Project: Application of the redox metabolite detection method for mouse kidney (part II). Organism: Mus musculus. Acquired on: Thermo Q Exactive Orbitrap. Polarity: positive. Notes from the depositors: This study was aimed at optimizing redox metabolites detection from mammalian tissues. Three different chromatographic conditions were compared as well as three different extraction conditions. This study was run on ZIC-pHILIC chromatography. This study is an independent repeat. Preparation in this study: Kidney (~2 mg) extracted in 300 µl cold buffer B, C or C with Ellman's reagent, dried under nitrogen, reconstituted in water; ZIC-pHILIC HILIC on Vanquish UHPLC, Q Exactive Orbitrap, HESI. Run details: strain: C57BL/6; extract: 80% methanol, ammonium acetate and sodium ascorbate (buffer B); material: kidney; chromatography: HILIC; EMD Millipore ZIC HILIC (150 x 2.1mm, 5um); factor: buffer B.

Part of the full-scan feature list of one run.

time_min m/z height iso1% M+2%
19.51 234.134 3.6e4 - -
19.54 378.879 1.8e5 - -
19.54 286.928 1.4e5 - -
19.54 398.885 9.8e4 - -
19.54 128.958 6.4e4 - -
19.54 622.791 5.1e4 - -
19.54 477.844 4.9e4 - -
19.54 763.751 3.8e4 - -
19.54 728.752 3.6e4 - -
19.54 466.856 3.3e4 - -
19.56 610.866 6.2e4 - -
19.56 677.813 4.3e4 - -
19.56 256.059 4.2e4 - -
19.56 121.101 4.0e4 - -
19.56 181.122 3.8e4 - -
19.56 739.312 3.8e4 - -
19.56 107.070 3.7e4 - -
19.59 652.759 9.9e4 - -
19.59 274.935 8.5e4 - -
19.59 420.867 4.5e4 - -
19.59 657.788 4.1e4 - -
19.59 354.895 3.8e4 - -
19.59 74.060 3.5e4 - -
19.61 864.786 1.1e5 - -
19.61 875.777 8.6e4 - -
19.61 236.922 6.4e4 - -
19.61 866.725 4.1e4 - -
19.64 486.865 3.6e5 - -
19.64 312.907 1.4e5 - -
19.64 687.803 9.2e4 - -
19.64 435.855 8.0e4 - -
19.64 615.797 7.8e4 - -
19.64 694.848 5.4e4 - -
19.64 562.818 4.6e4 - -
19.64 549.802 4.3e4 - -
19.64 856.754 3.9e4 - -
19.64 124.097 3.8e4 - -
19.64 186.185 3.5e4 - -
19.66 561.829 1.2e5 - -
19.66 833.786 9.4e4 - -
19.66 466.841 8.8e4 - -
19.66 700.768 7.4e4 - -
19.66 959.758 7.4e4 - -
19.66 895.786 6.9e4 - -
19.66 950.740 6.9e4 - -
19.66 886.767 6.5e4 - -
19.66 762.767 5.9e4 - -
19.66 968.776 4.8e4 - -
19.66 668.780 4.7e4 - -
19.66 848.719 4.6e4 - -
19.66 867.746 4.4e4 - -
19.66 213.215 4.2e4 - -
19.66 319.895 4.0e4 - -
19.66 238.180 3.9e4 - -
19.66 252.123 3.6e4 - -
19.69 658.775 4.4e5 - -
19.69 530.830 4.3e5 - -
19.69 614.812 4.1e5 - -
19.69 508.847 4.1e5 - -
19.69 636.794 4.0e5 - -
19.69 654.830 4.0e5 - -
19.69 592.829 3.6e5 - -
19.69 570.847 3.6e5 - -
19.69 676.811 3.2e5 - -
19.69 592.803 3.0e5 - -
19.69 358.892 2.6e5 - -
19.69 720.776 2.4e5 - -
19.69 804.759 2.4e5 - -
19.69 234.077 2.3e5 - -
19.69 738.812 2.3e5 - -
19.69 581.838 1.7e5 - -
19.69 764.739 1.6e5 - -
19.69 623.830 1.6e5 - -
19.69 707.812 1.5e5 - -
19.69 612.838 1.5e5 - -
19.69 760.794 1.4e5 - -
19.69 727.821 1.4e5 - -
19.69 643.839 1.4e5 - -
19.69 826.740 1.4e5 - -
19.69 742.757 1.3e5 - -
19.69 584.801 1.3e5 - -
19.69 316.188 1.3e5 - -
19.69 634.821 1.3e5 - -
19.69 698.766 1.3e5 - -
19.69 484.844 1.2e5 - -
19.69 791.794 1.2e5 - -
19.69 718.803 1.2e5 - -
19.69 749.803 1.1e5 - -
19.69 498.831 1.1e5 - -
19.69 605.792 1.1e5 - -
19.69 499.828 1.1e5 - -
19.69 519.839 9.9e4 - -
19.69 603.820 9.6e4 - -
19.69 418.872 9.2e4 - -
19.69 645.811 9.1e4 - -
19.69 667.794 9.0e4 - -
19.69 594.802 8.7e4 - -
19.69 583.811 8.3e4 - -
19.69 656.803 8.0e4 - -
19.69 729.794 7.5e4 - -
19.69 637.778 7.5e4 - -
19.69 528.856 7.5e4 - -
19.69 813.776 7.2e4 - -
19.69 866.760 7.0e4 - -
19.69 690.764 7.0e4 - -
19.69 954.685 6.9e4 - -
19.69 625.788 6.9e4 - -
19.69 932.703 6.6e4 - -
19.69 352.900 6.6e4 - -
19.69 740.786 6.3e4 - -
19.69 709.785 6.0e4 - -
19.69 524.837 5.9e4 - -
19.69 815.747 5.5e4 - -
19.69 212.033 5.5e4 - -
19.69 604.794 5.3e4 - -
19.69 496.820 5.3e4 - -
19.69 794.753 5.2e4 - -
19.69 877.747 4.7e4 - -
19.69 970.748 4.7e4 - -
19.69 835.756 4.5e4 - -
19.69 679.770 4.3e4 - -
19.69 166.975 4.1e4 - -
19.69 413.860 4.0e4 - -
19.69 128.071 3.8e4 - -
19.69 686.331 3.8e4 - -
19.69 600.812 3.7e4 - -
19.69 818.739 3.5e4 - -
19.71 252.928 3.8e5 - -
19.71 665.821 1.6e5 - -
19.71 685.830 1.6e5 - -
19.71 696.821 1.6e5 - -
19.71 531.816 1.4e5 - -
19.71 551.812 1.3e5 - -
19.71 780.803 1.3e5 - -
19.71 130.958 9.2e4 - -
19.71 751.775 8.1e4 - -
19.71 897.757 6.1e4 - -
19.73 128.949 9.2e4 - -
19.73 485.829 6.9e4 - -
19.73 939.748 4.6e4 - -
19.73 487.868 3.4e4 - -
19.76 526.884 3.3e5 - -
19.76 590.856 7.2e4 - -
19.76 752.765 4.7e4 - -
19.76 774.745 4.6e4 - -
19.78 632.848 2.7e5 - -
19.78 716.830 2.1e5 - -
19.78 782.776 1.8e5 - -
19.78 769.813 1.2e5 - -
19.78 539.847 1.0e5 - -
19.78 212.936 9.3e4 - -
19.78 811.804 8.9e4 - -
19.78 802.785 8.7e4 - -
19.78 771.785 8.5e4 - -
19.78 758.822 7.9e4 - -
19.78 884.795 7.7e4 - -
19.78 128.959 7.4e4 - -
19.78 626.790 7.4e4 - -
19.78 917.768 6.5e4 - -
19.78 855.766 6.1e4 - -
19.78 910.722 6.1e4 - -
19.78 448.851 4.8e4 - -
19.78 842.803 4.6e4 - -
19.78 837.729 4.0e4 - -
19.78 655.832 3.7e4 - -
19.78 467.843 3.7e4 - -
19.78 814.765 3.5e4 - -
19.78 145.122 3.4e4 - -
19.78 107.070 3.4e4 - -
19.78 612.182 3.3e4 - -
19.81 822.794 1.8e5 - -
19.81 800.813 1.3e5 - -
19.81 358.918 1.3e5 - -
19.81 948.768 6.4e4 - -
19.81 937.776 4.0e4 - -
19.83 698.793 3.0e5 - -
19.83 464.883 2.8e5 - -
19.83 380.900 2.6e5 - -
19.83 906.777 1.5e5 - -
19.83 844.776 1.5e5 - -
19.83 601.848 1.3e5 - -
19.83 928.759 1.0e5 - -
19.83 128.950 9.7e4 - -
19.83 314.903 8.0e4 - -
19.83 853.795 7.3e4 - -
19.83 824.767 6.2e4 - -
19.83 466.857 5.9e4 - -
19.83 656.778 5.8e4 - -
19.83 711.756 4.8e4 - -
19.83 763.753 4.6e4 - -
19.83 526.829 4.4e4 - -
19.83 128.960 3.5e4 - -
19.83 822.742 3.4e4 - -
19.86 208.938 2.3e5 - -
19.86 548.866 2.1e5 - -
19.86 129.957 1.4e5 - -
19.86 541.819 1.3e5 - -
19.86 444.851 1.2e5 - -
19.86 674.839 1.2e5 - -
19.86 550.838 9.5e4 - -
19.86 550.814 9.4e4 - -
19.86 625.801 7.4e4 - -
19.86 559.856 6.8e4 - -
19.86 497.856 6.5e4 - -
19.86 590.808 6.1e4 - -
19.86 678.783 5.0e4 - -
19.86 675.778 3.5e4 - -
19.88 642.804 5.3e4 - -
19.88 157.084 5.3e4 - -
19.88 870.703 4.5e4 - -
19.88 538.806 4.5e4 - -
19.88 657.788 4.3e4 - -
19.96 611.805 4.3e4 - -
19.98 622.796 5.3e4 - -
19.98 758.723 4.9e4 - -
19.98 559.800 3.8e4 - -
19.98 842.709 3.5e4 - -
20.01 736.743 5.2e4 - -
20.01 820.729 4.1e4 - -
20.01 673.805 3.7e4 - -
20.01 186.912 3.4e4 - -
20.03 608.777 7.5e4 - -
20.03 798.750 5.1e4 - -
20.03 648.821 4.9e4 - -
20.03 714.768 4.7e4 - -
20.03 388.850 4.0e4 - -
20.03 494.814 3.9e4 - -
20.03 346.895 3.8e4 - -
20.03 187.133 3.8e4 - -
20.03 450.851 3.8e4 - -
20.06 462.820 3.1e5 - -
20.06 568.785 1.8e5 - -
20.06 674.749 8.1e4 - -
20.06 630.785 7.8e4 - -
20.06 502.839 7.7e4 - -
20.06 608.802 6.5e4 - -
20.06 362.898 6.5e4 - -
20.06 692.784 6.1e4 - -
20.06 586.821 5.9e4 - -
20.06 292.882 5.0e4 - -
20.06 564.840 4.1e4 - -
20.06 460.825 3.9e4 - -
20.08 396.849 4.1e5 - -
20.08 502.813 1.5e5 - -
20.08 252.889 9.4e4 - -
20.08 524.821 8.4e4 - -
20.08 394.854 5.8e4 - -
20.08 445.120 3.4e4 - -
20.11 334.874 2.9e5 - -
20.11 440.839 1.4e5 - -
20.11 418.856 1.3e5 - -
20.11 312.892 1.2e5 - -
20.11 542.858 8.8e4 - -
20.11 480.857 7.9e4 - -
20.11 496.795 7.4e4 - -
20.11 562.767 7.2e4 - -
20.11 670.803 7.1e4 - -
20.11 224.912 6.7e4 - -
20.11 328.881 6.4e4 - -
20.11 668.736 5.3e4 - -
20.11 624.750 4.3e4 - -
20.11 602.758 3.9e4 - -
20.11 358.854 3.7e4 - -
20.11 302.902 3.7e4 - -
20.13 478.794 2.1e5 - -
20.13 268.902 1.1e5 - -
20.13 390.831 1.0e5 - -
20.13 584.759 9.5e4 - -
20.13 500.870 8.5e4 - -
20.13 518.788 8.3e4 - -
20.13 296.926 7.1e4 - -
20.13 396.874 6.7e4 - -
20.13 646.759 6.4e4 - -
20.13 600.732 6.3e4 - -
20.13 322.877 5.9e4 - -
20.13 518.812 4.9e4 - -
20.13 540.795 4.6e4 - -
20.13 624.777 4.3e4 - -
20.13 273.960 4.1e4 - -
20.16 412.822 2.4e5 - -
20.16 324.859 9.5e4 - -
20.16 434.830 8.1e4 - -
20.16 456.813 7.0e4 - -
20.16 196.938 6.9e4 - -
20.16 430.823 5.7e4 - -
20.16 496.831 5.7e4 - -
20.16 534.760 5.2e4 - -
20.16 382.843 4.7e4 - -
20.16 300.894 4.7e4 - -
20.16 662.732 4.6e4 - -
20.16 578.741 4.5e4 - -
20.16 274.944 4.0e4 - -
20.16 510.786 3.4e4 - -
20.16 476.796 3.3e4 - -
20.18 372.830 3.4e5 - -
20.18 350.848 2.1e5 - -
20.18 494.768 1.5e5 - -
20.18 284.867 1.2e5 - -
20.18 328.866 1.1e5 - -
20.18 406.804 9.6e4 - -
20.18 558.831 7.6e4 - -
20.18 308.856 7.2e4 - -
20.18 186.918 6.9e4 - -
20.18 378.871 6.5e4 - -
20.18 242.910 5.8e4 - -
20.18 512.769 5.2e4 - -
20.18 404.824 5.0e4 - -
20.18 410.827 4.9e4 - -
20.18 556.768 4.3e4 - -
20.18 374.828 4.2e4 - -
20.18 228.910 3.9e4 - -
20.21 388.804 2.6e5 - -
20.21 146.925 2.0e5 - -
20.21 428.797 1.6e5 - -
20.21 218.896 1.2e5 - -
20.21 222.917 9.5e4 - -
20.21 202.918 6.5e4 - -
20.21 534.787 5.2e4 - -
20.21 472.787 5.2e4 - -
20.21 594.719 4.4e4 - -
20.21 430.794 4.1e4 - -
20.23 366.822 1.9e5 - -
20.23 510.742 1.2e5 - -
20.23 268.863 1.1e5 - -
20.23 574.805 9.0e4 - -
20.23 428.822 7.4e4 - -
20.23 284.876 7.0e4 - -
20.23 512.805 6.5e4 - -
20.23 412.848 6.2e4 - -
20.23 528.742 5.6e4 - -
20.23 612.761 5.1e4 - -
20.23 632.681 4.4e4 - -
20.23 596.786 4.3e4 - -
20.23 610.696 3.9e4 - -
20.23 352.846 3.9e4 - -
20.23 550.736 3.7e4 - -
20.23 539.164 3.4e4 - -
20.26 300.841 1.2e5 - -
20.26 324.830 9.0e4 - -
20.26 450.804 7.2e4 - -
20.26 344.855 5.4e4 - -
20.26 390.802 5.1e4 - -
20.26 420.797 5.0e4 - -
20.26 550.760 4.7e4 - -
20.26 616.707 4.5e4 - -
20.26 338.851 4.3e4 - -
20.26 446.768 3.9e4 - -
20.26 220.182 3.9e4 - -
20.26 203.143 3.8e4 - -
20.28 322.832 3.9e5 - -
20.28 404.778 1.9e5 - -
20.28 444.771 1.1e5 - -
20.28 526.717 1.1e5 - -
20.28 488.761 6.6e4 - -
20.28 244.884 4.6e4 - -
20.28 588.717 4.5e4 - -
20.28 688.673 4.1e4 - -
20.28 626.666 3.8e4 - -
20.31 284.837 1.8e5 - -
20.31 344.840 1.2e5 - -
20.31 590.779 7.8e4 - -
20.31 528.779 6.5e4 - -
20.31 504.723 3.8e4 - -
20.31 712.716 3.5e4 - -
20.31 462.742 3.5e4 - -
20.31 405.300 3.3e4 - -
20.33 466.778 7.2e4 - -
20.33 544.716 4.5e4 - -
20.33 650.717 3.8e4 - -
20.33 216.837 3.7e4 - -
20.33 750.673 3.6e4 - -
20.36 368.820 4.8e4 - -
20.38 604.690 4.0e4 - -
20.38 766.647 4.0e4 - -
20.38 442.775 3.8e4 - -
20.41 382.796 2.5e5 - -
20.41 340.804 1.0e5 - -
20.41 460.745 7.9e4 - -
20.41 608.751 4.9e4 - -
20.41 666.690 4.6e4 - -
20.41 728.691 4.5e4 - -
20.43 338.806 3.0e5 - -
20.43 420.752 1.8e5 - -
20.43 444.796 1.2e5 - -
20.43 520.698 5.0e4 - -
20.43 704.646 3.9e4 - -
20.43 528.714 3.8e4 - -
20.43 544.688 3.6e4 - -
20.43 584.706 3.3e4 - -
20.46 542.691 9.7e4 - -
20.46 620.664 5.5e4 - -
20.46 646.707 5.3e4 - -
20.46 744.665 4.9e4 - -
20.46 123.080 4.1e4 - -
20.46 294.857 3.9e4 - -
20.46 560.662 3.6e4 - -
20.46 302.809 3.6e4 - -
20.46 318.813 3.3e4 - -
20.48 218.866 1.6e5 - -
20.48 606.753 1.2e5 - -
